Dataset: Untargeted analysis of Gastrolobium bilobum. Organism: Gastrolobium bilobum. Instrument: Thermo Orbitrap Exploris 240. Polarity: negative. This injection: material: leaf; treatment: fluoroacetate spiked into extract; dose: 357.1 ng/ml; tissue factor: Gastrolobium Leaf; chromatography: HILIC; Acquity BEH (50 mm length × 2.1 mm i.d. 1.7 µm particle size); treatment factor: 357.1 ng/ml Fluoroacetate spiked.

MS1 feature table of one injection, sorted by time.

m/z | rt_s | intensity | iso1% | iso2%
236.8306 | 2 | 4.5e4 | - | -
265.8773 | 3 | 4.6e4 | - | -
261.8921 | 6 | 4.6e4 | - | -
195.8109 | 8 | 7.8e4 | - | -
320.9966 | 8 | 5.8e4 | - | -
199.8049 | 8 | 4.4e4 | - | -
226.9785 | 9 | 1.1e5 | - | -
325.8623 | 9 | 9.1e4 | - | -
172.8679 | 9 | 6.3e4 | - | -
276.9754 | 9 | 5.7e4 | - | -
119.9076 | 9 | 5.5e4 | - | -
386.8412 | 9 | 1.8e5 | - | -
205.8396 | 9 | 1.3e5 | - | -
207.8368 | 9 | 1.2e5 | - | -
336.8589 | 9 | 1.2e5 | - | -
394.8904 | 9 | 6.7e4 | - | -
275.8796 | 9 | 4.6e4 | - | -
129.9758 | 9 | 4.6e5 | - | -
248.9602 | 9 | 1.7e5 | - | -
326.9033 | 9 | 1.3e5 | - | -
174.9261 | 9 | 9.3e4 | 15 | -
367.9064 | 9 | 8.1e4 | - | -
248.8871 | 9 | 7.1e4 | - | -
264.9345 | 9 | 6.6e4 | - | -
340.8363 | 9 | 5.7e4 | - | -
262.9761 | 9 | 4.6e4 | - | -
129.9363 | 9 | 3.6e5 | - | -
223.9086 | 9 | 1.5e5 | - | -
98.9490 | 9 | 9.6e4 | - | -
147.9470 | 9 | 7.0e4 | - | -
593.1219 | 9 | 6.2e4 | - | -
165.0408 | 9 | 5.5e4 | - | -
58.6057 | 9 | 5.4e4 | - | -
130.9365 | 9 | 5.0e4 | - | -
171.9317 | 9 | 4.9e4 | - | -
383.8804 | 9 | 4.9e4 | - | -
147.9270 | 9 | 4.9e4 | - | -
335.8910 | 9 | 2.8e5 | 13 | -
586.3739 | 9 | 2.1e5 | - | -
543.4419 | 9 | 1.9e5 | 43 | -
180.9730 | 9 | 1.6e5 | - | -
218.9633 | 9 | 1.4e5 | - | -
461.1160 | 9 | 1.0e5 | 34 | -
601.3612 | 9 | 9.8e4 | - | -
313.0786 | 9 | 8.6e4 | - | -
331.9324 | 9 | 6.9e4 | - | -
145.9497 | 9 | 5.4e4 | - | -
65.2653 | 9 | 5.1e4 | - | -
681.2968 | 9 | 4.7e4 | - | -
129.9758 | 9 | 5.5e5 | - | -
545.2990 | 9 | 1.9e5 | 37 | -
115.9207 | 9 | 1.4e5 | - | -
172.9579 | 9 | 1.3e5 | - | -
599.3810 | 9 | 8.1e4 | - | -
619.3717 | 9 | 7.8e4 | 39 | -
553.2887 | 9 | 6.6e4 | - | -
385.8732 | 9 | 6.1e4 | - | -
487.3794 | 9 | 5.6e5 | 30 | -
250.1449 | 9 | 4.4e5 | 15 | -
220.1469 | 9 | 3.6e5 | 14 | -
489.3952 | 9 | 1.9e5 | 45 | -
339.2330 | 9 | 1.8e5 | - | -
99.9258 | 9 | 1.0e5 | - | -
602.3681 | 9 | 9.0e4 | - | -
547.3150 | 9 | 8.9e4 | - | -
315.8932 | 9 | 6.5e4 | - | -
194.9058 | 10 | 5.7e5 | - | -
145.9236 | 10 | 3.3e5 | 10 | -
273.8913 | 10 | 2.0e5 | - | -
191.0561 | 10 | 1.8e5 | - | -
171.9469 | 10 | 1.8e5 | - | -
68.9957 | 10 | 1.5e5 | - | -
142.9290 | 10 | 1.2e5 | - | -
188.9419 | 10 | 1.1e5 | - | -
316.0175 | 10 | 1.1e5 | - | -
630.3873 | 10 | 7.7e4 | - | -
521.3562 | 10 | 7.6e4 | - | -
231.9166 | 10 | 7.5e4 | - | -
87.0086 | 10 | 7.3e4 | - | -
88.0040 | 10 | 6.5e4 | - | -
102.9319 | 10 | 6.2e4 | - | -
157.9314 | 10 | 6.0e4 | - | -
353.2154 | 10 | 4.8e4 | - | -
196.9022 | 10 | 4.8e4 | - | -
603.3770 | 10 | 4.6e5 | 38 | 16
299.9191 | 10 | 4.1e5 | 14 | -
495.3694 | 10 | 2.2e5 | 31 | -
277.9079 | 10 | 1.4e5 | - | -
98.9558 | 10 | 1.2e5 | - | -
148.0544 | 10 | 1.2e5 | - | -
148.0502 | 10 | 8.8e4 | - | -
263.1654 | 10 | 7.9e4 | - | -
118.9242 | 10 | 6.4e4 | - | -
145.9309 | 10 | 5.6e4 | - | -
583.3861 | 10 | 5.0e5 | 34 | 14
382.3326 | 10 | 4.8e5 | 19 | -
257.0346 | 10 | 4.2e5 | - | -
80.9748 | 10 | 3.6e5 | - | -
412.1923 | 10 | 3.1e5 | 28 | -
195.1390 | 10 | 2.0e5 | - | -
384.1642 | 10 | 1.4e5 | - | -
98.9392 | 10 | 1.3e5 | - | -
346.1772 | 10 | 1.2e5 | - | -
399.3228 | 10 | 1.2e5 | - | -
82.9719 | 10 | 1.2e5 | - | -
432.3334 | 10 | 1.1e5 | - | -
338.1612 | 10 | 9.9e4 | - | -
63.0440 | 10 | 9.1e4 | - | -
219.9501 | 10 | 8.5e4 | - | -
335.1290 | 10 | 7.5e4 | - | -
437.2562 | 10 | 7.4e4 | - | -
556.4582 | 10 | 7.2e4 | - | -
537.2943 | 10 | 6.8e4 | - | -
511.3278 | 10 | 6.8e4 | - | -
133.0142 | 10 | 6.7e4 | - | -
462.1750 | 10 | 6.2e4 | - | -
173.0456 | 10 | 6.2e4 | - | -
199.0069 | 10 | 5.9e4 | - | -
98.9068 | 10 | 5.2e4 | - | -
572.4529 | 10 | 4.8e4 | - | -
311.1688 | 10 | 5.7e5 | 18 | -
325.1842 | 10 | 4.0e5 | 17 | -
101.9337 | 10 | 3.0e5 | - | -
297.1530 | 10 | 2.7e5 | 18 | -
395.2440 | 10 | 2.4e5 | - | -
117.0193 | 10 | 2.1e5 | - | -
580.3391 | 10 | 2.0e5 | 27 | -
530.0853 | 10 | 2.0e5 | - | -
379.1947 | 10 | 1.9e5 | - | -
528.0874 | 10 | 1.5e5 | - | -
277.1843 | 10 | 1.5e5 | - | -
393.1964 | 10 | 1.5e5 | - | -
291.2001 | 10 | 1.4e5 | - | -
60.7801 | 10 | 1.4e5 | - | -
372.3038 | 10 | 1.3e5 | - | -
63.9926 | 10 | 1.3e5 | - | -
80.9168 | 10 | 1.3e5 | - | -
216.0877 | 10 | 1.2e5 | - | -
265.1480 | 10 | 1.2e5 | - | -
477.2542 | 10 | 1.2e5 | - | -
117.9287 | 10 | 1.2e5 | - | -
501.0688 | 10 | 1.1e5 | - | -
596.3340 | 10 | 1.1e5 | - | -
195.9058 | 10 | 1.1e5 | - | -
317.1397 | 10 | 1.1e5 | - | -
564.3442 | 10 | 9.8e4 | - | -
78.9188 | 10 | 9.5e4 | - | -
305.2156 | 10 | 9.3e4 | - | -
353.1986 | 10 | 9.3e4 | - | -
62.9854 | 10 | 9.1e4 | - | -
165.0191 | 10 | 8.6e4 | - | -
289.1809 | 10 | 8.1e4 | - | -
428.1871 | 10 | 7.8e4 | - | -
194.9243 | 10 | 7.4e4 | - | -
61.0021 | 10 | 6.2e4 | - | -
166.9479 | 10 | 6.1e4 | - | -
60.5580 | 10 | 5.8e4 | - | -
186.9342 | 10 | 5.6e4 | - | -
270.2074 | 10 | 5.4e4 | - | -
87.0087 | 10 | 5.3e4 | - | -
400.3263 | 10 | 5.3e4 | - | -
401.1572 | 10 | 5.1e4 | - | -
225.1496 | 10 | 5.0e4 | - | -
371.2590 | 10 | 4.8e4 | - | -
145.9417 | 10 | 4.6e4 | - | -
114.9341 | 10 | 4.5e4 | - | -
223.1340 | 10 | 5.7e5 | 21 | -
291.1351 | 10 | 4.8e5 | 14 | 12
383.1896 | 10 | 3.2e5 | 21 | -
534.9894 | 10 | 3.0e5 | 20 | -
355.1584 | 10 | 2.4e5 | 19 | 18
410.2913 | 10 | 2.3e5 | - | -
307.1915 | 10 | 1.7e5 | - | -
189.9316 | 10 | 1.7e5 | - | -
294.1347 | 10 | 1.2e5 | - | -
503.0658 | 10 | 1.1e5 | - | -
339.1998 | 10 | 9.8e4 | - | -
191.0197 | 10 | 9.7e4 | - | -
419.2033 | 10 | 9.6e4 | - | -
540.9819 | 10 | 9.0e4 | - | -
393.2772 | 10 | 8.4e4 | - | -
409.2234 | 10 | 8.0e4 | - | -
395.2073 | 10 | 7.1e4 | - | -
158.9755 | 10 | 6.8e4 | - | -
285.0650 | 10 | 6.7e4 | - | -
281.9501 | 10 | 6.6e4 | - | -
194.0822 | 10 | 6.4e4 | - | -
341.1790 | 10 | 5.7e4 | - | -
440.2235 | 10 | 5.1e4 | - | -
317.2122 | 10 | 4.7e4 | - | -
443.3128 | 10 | 4.5e5 | 29 | -
397.3073 | 10 | 4.1e5 | 26 | -
395.2916 | 10 | 3.9e5 | 26 | -
277.1445 | 10 | 2.6e5 | - | -
285.9086 | 10 | 1.9e5 | - | -
233.9365 | 10 | 1.6e5 | - | -
309.2072 | 10 | 1.5e5 | - | -
386.2834 | 10 | 1.2e5 | - | -
400.2626 | 10 | 1.1e5 | - | -
377.1968 | 10 | 1.0e5 | - | -
446.2218 | 10 | 1.0e5 | - | -
295.1916 | 10 | 7.9e4 | - | -
396.3120 | 10 | 7.3e4 | - | -
267.1236 | 10 | 6.9e4 | - | -
323.1502 | 10 | 6.7e4 | - | -
380.2810 | 10 | 6.3e4 | - | -
364.2859 | 10 | 6.3e4 | - | -
451.2738 | 10 | 6.0e4 | - | -
335.1860 | 10 | 5.9e4 | - | -
457.2627 | 10 | 5.3e4 | - | -
349.1659 | 10 | 5.2e4 | - | -
177.0958 | 10 | 4.9e4 | - | -
369.1922 | 10 | 4.8e4 | - | -
430.3175 | 11 | 4.5e5 | - | -
398.3275 | 11 | 3.3e5 | - | -
433.2842 | 11 | 3.1e5 | 28 | 47
564.0061 | 11 | 3.0e5 | 17 | 62
413.3023 | 11 | 2.0e5 | - | -
195.1027 | 11 | 1.8e5 | - | -
355.1765 | 11 | 1.7e5 | - | -
271.0823 | 11 | 1.7e5 | - | -
683.2619 | 11 | 1.6e5 | 34 | 83
562.0079 | 11 | 1.5e5 | - | -
179.0462 | 11 | 1.4e5 | - | -
171.0663 | 11 | 1.1e5 | - | -
167.1077 | 11 | 9.5e4 | - | -
280.1190 | 11 | 8.7e4 | - | -
341.1971 | 11 | 8.6e4 | - | -
397.2052 | 11 | 7.9e4 | - | -
280.1554 | 11 | 7.4e4 | - | -
230.0281 | 11 | 7.2e4 | - | -
337.2137 | 11 | 7.1e4 | - | -
273.0980 | 11 | 7.1e4 | - | -
425.2537 | 11 | 6.9e4 | - | -
259.9549 | 11 | 6.6e4 | - | -
283.1187 | 11 | 6.5e4 | - | -
441.2973 | 11 | 5.7e4 | - | -
267.9530 | 11 | 5.6e4 | - | -
427.2816 | 11 | 3.2e5 | 28 | -
308.1504 | 11 | 2.9e5 | 19 | -
311.2228 | 11 | 2.5e5 | 32 | -
325.1659 | 11 | 2.4e5 | 18 | -
299.2592 | 11 | 2.1e5 | 30 | -
432.2715 | 11 | 1.9e5 | - | -
353.1608 | 11 | 1.9e5 | - | -
420.2887 | 11 | 1.8e5 | - | -
335.8911 | 11 | 1.7e5 | - | -
458.2872 | 11 | 1.5e5 | - | -
152.0353 | 11 | 1.4e5 | - | -
311.1864 | 11 | 1.1e5 | - | -
167.8367 | 11 | 1.1e5 | - | -
213.8798 | 11 | 1.1e5 | - | -
376.2625 | 11 | 9.6e4 | - | -
439.3064 | 11 | 9.1e4 | - | -
239.9031 | 11 | 8.9e4 | - | -
297.1708 | 11 | 7.8e4 | - | -
321.1344 | 11 | 7.2e4 | - | -
422.2861 | 11 | 6.9e4 | - | -
411.2867 | 11 | 6.3e4 | - | -
323.2227 | 11 | 5.8e4 | - | -
309.1347 | 11 | 5.4e4 | - | -
251.1289 | 11 | 5.0e4 | - | -
359.1715 | 11 | 4.6e4 | - | -
418.2730 | 11 | 2.9e5 | 41 | 25
403.2811 | 11 | 2.3e5 | - | -
384.2149 | 11 | 1.8e5 | - | -
169.8340 | 11 | 1.6e5 | - | -
302.0883 | 11 | 1.3e5 | - | -
305.0128 | 11 | 1.0e5 | - | -
371.1532 | 11 | 7.7e4 | - | -
430.2560 | 11 | 7.3e4 | - | -
236.9528 | 11 | 7.0e4 | - | -
187.0976 | 11 | 6.8e4 | - | -
171.8315 | 11 | 6.7e4 | - | -
387.2871 | 11 | 6.7e4 | - | -
307.1552 | 11 | 6.6e4 | - | -
249.1497 | 11 | 6.6e4 | - | -
281.1759 | 11 | 6.4e4 | - | -
416.1563 | 11 | 6.4e4 | - | -
395.1752 | 11 | 6.3e4 | - | -
234.0255 | 11 | 6.2e4 | - | -
387.2514 | 11 | 5.1e4 | - | -
444.2968 | 11 | 4.5e4 | - | -
138.0197 | 11 | 5.8e5 | - | -
165.0305 | 11 | 4.9e5 | - | -
412.3068 | 11 | 4.7e5 | - | -
501.2689 | 11 | 4.6e5 | 32 | -
295.1551 | 11 | 3.6e5 | 17 | -
311.1502 | 11 | 3.0e5 | - | -
473.2828 | 11 | 3.0e5 | - | -
283.1915 | 11 | 2.1e5 | - | -
474.2833 | 11 | 1.8e5 | - | -
281.1395 | 11 | 1.8e5 | - | -
220.0979 | 11 | 1.4e5 | - | -
385.2347 | 11 | 1.2e5 | - | -
341.1609 | 11 | 1.2e5 | - | -
297.2071 | 11 | 9.5e4 | - | -
455.2638 | 11 | 9.3e4 | - | -
242.9461 | 11 | 7.2e4 | - | -
249.9423 | 11 | 6.9e4 | - | -
358.1508 | 11 | 6.7e4 | - | -
185.9474 | 11 | 6.2e4 | - | -
326.9031 | 11 | 4.7e4 | - | -
385.2962 | 11 | 4.6e4 | - | -
238.0721 | 11 | 5.8e5 | 19 | -
271.2279 | 11 | 2.0e5 | - | -
518.2589 | 11 | 1.9e5 | - | -
394.2194 | 11 | 1.4e5 | - | -
269.1758 | 11 | 1.4e5 | - | -
421.1411 | 11 | 1.2e5 | - | -
377.2298 | 11 | 1.2e5 | - | -
327.1815 | 11 | 1.1e5 | - | -
417.2609 | 11 | 9.1e4 | - | -
443.2774 | 11 | 8.3e4 | - | -
487.2486 | 11 | 8.2e4 | - | -
210.0771 | 11 | 7.0e4 | - | -
327.1452 | 11 | 7.0e4 | - | -
351.1813 | 11 | 6.7e4 | - | -
169.0506 | 11 | 6.5e4 | - | -
283.1551 | 11 | 5.9e4 | - | -
335.2234 | 11 | 5.7e4 | - | -
197.0205 | 11 | 5.3e4 | - | -
225.0768 | 11 | 4.7e4 | - | -
430.2270 | 11 | 5.7e5 | 25 | -
240.1606 | 11 | 3.5e5 | - | -
248.0015 | 11 | 3.3e5 | - | -
392.0811 | 11 | 3.0e5 | 23 | -
310.9972 | 11 | 2.9e5 | - | -
403.2082 | 11 | 2.5e5 | - | -
309.1709 | 11 | 2.4e5 | - | -
179.0098 | 11 | 2.0e5 | - | -
337.2020 | 11 | 1.9e5 | - | -
325.2022 | 11 | 1.4e5 | - | -
312.9942 | 11 | 1.2e5 | - | -
255.1602 | 11 | 1.2e5 | - | -
249.9984 | 11 | 1.1e5 | - | -
401.2297 | 11 | 1.0e5 | - | -
434.2150 | 11 | 9.8e4 | 38 | -
401.2657 | 11 | 9.4e4 | - | -
405.2046 | 11 | 9.3e4 | - | -
422.3042 | 11 | 7.7e4 | - | -
333.2072 | 11 | 6.4e4 | - | -
351.2184 | 11 | 6.3e4 | - | -
391.2008 | 11 | 6.2e4 | - | -
307.0798 | 11 | 4.9e4 | - | -
285.1166 | 11 | 4.9e4 | - | -
492.0960 | 11 | 4.9e4 | - | -
349.2022 | 11 | 4.7e4 | - | -
155.0714 | 11 | 4.6e4 | - | -
476.2979 | 11 | 5.4e5 | 27 | -
447.3076 | 11 | 4.5e5 | 27 | -
433.3280 | 11 | 3.8e5 | 21 | -
320.1828 | 11 | 3.4e5 | 17 | -
418.2199 | 11 | 3.1e5 | 22 | -
121.0295 | 11 | 2.7e5 | - | -
416.3383 | 11 | 2.6e5 | 29 | -
449.3240 | 11 | 2.3e5 | 21 | -
432.3331 | 11 | 1.7e5 | - | -
310.1541 | 11 | 1.6e5 | - | -
400.1974 | 11 | 1.6e5 | - | -
241.1445 | 11 | 1.5e5 | - | -
209.1547 | 11 | 1.4e5 | - | -
449.2795 | 11 | 1.2e5 | - | -
406.3093 | 11 | 1.2e5 | - | -
436.2834 | 11 | 1.1e5 | - | -
312.1524 | 11 | 8.3e4 | - | -
364.1189 | 11 | 5.0e4 | - | -
381.2272 | 11 | 4.8e4 | - | -
207.8368 | 11 | 4.7e4 | - | -
119.9470 | 11 | 4.5e4 | - | -
337.1735 | 12 | 5.7e5 | - | -
165.0557 | 12 | 3.6e5 | - | -
274.1774 | 12 | 3.0e5 | - | -
446.3126 | 12 | 2.6e5 | - | -
313.2386 | 12 | 2.2e5 | - | -
200.1042 | 12 | 1.8e5 | - | -
299.1501 | 12 | 1.8e5 | - | -
499.1714 | 12 | 1.2e5 | - | -
254.1397 | 12 | 1.1e5 | - | -
241.0391 | 12 | 1.1e5 | - | -
478.2293 | 12 | 1.0e5 | - | -
447.1660 | 12 | 8.2e4 | - | -
492.2930 | 12 | 8.0e4 | - | -
316.1402 | 12 | 7.2e4 | - | -
287.0446 | 12 | 6.3e4 | - | -
217.0353 | 12 | 5.4e4 | - | -
245.0668 | 12 | 4.8e4 | - | -
219.0986 | 12 | 5.2e5 | - | -
463.3026 | 12 | 3.9e5 | 20 | -
99.0199 | 12 | 2.4e5 | - | -
415.2333 | 12 | 1.9e5 | 17 | -
356.1713 | 12 | 1.4e5 | - | -
327.1604 | 12 | 1.2e5 | - | -
259.1188 | 12 | 9.7e4 | - | -
209.0698 | 12 | 8.7e4 | - | -
207.9186 | 12 | 8.5e4 | - | -
199.0613 | 12 | 8.4e4 | - | -
466.1718 | 12 | 1.8e5 | 25 | -
483.1622 | 12 | 1.3e5 | - | -
270.1711 | 12 | 1.2e5 | - | -
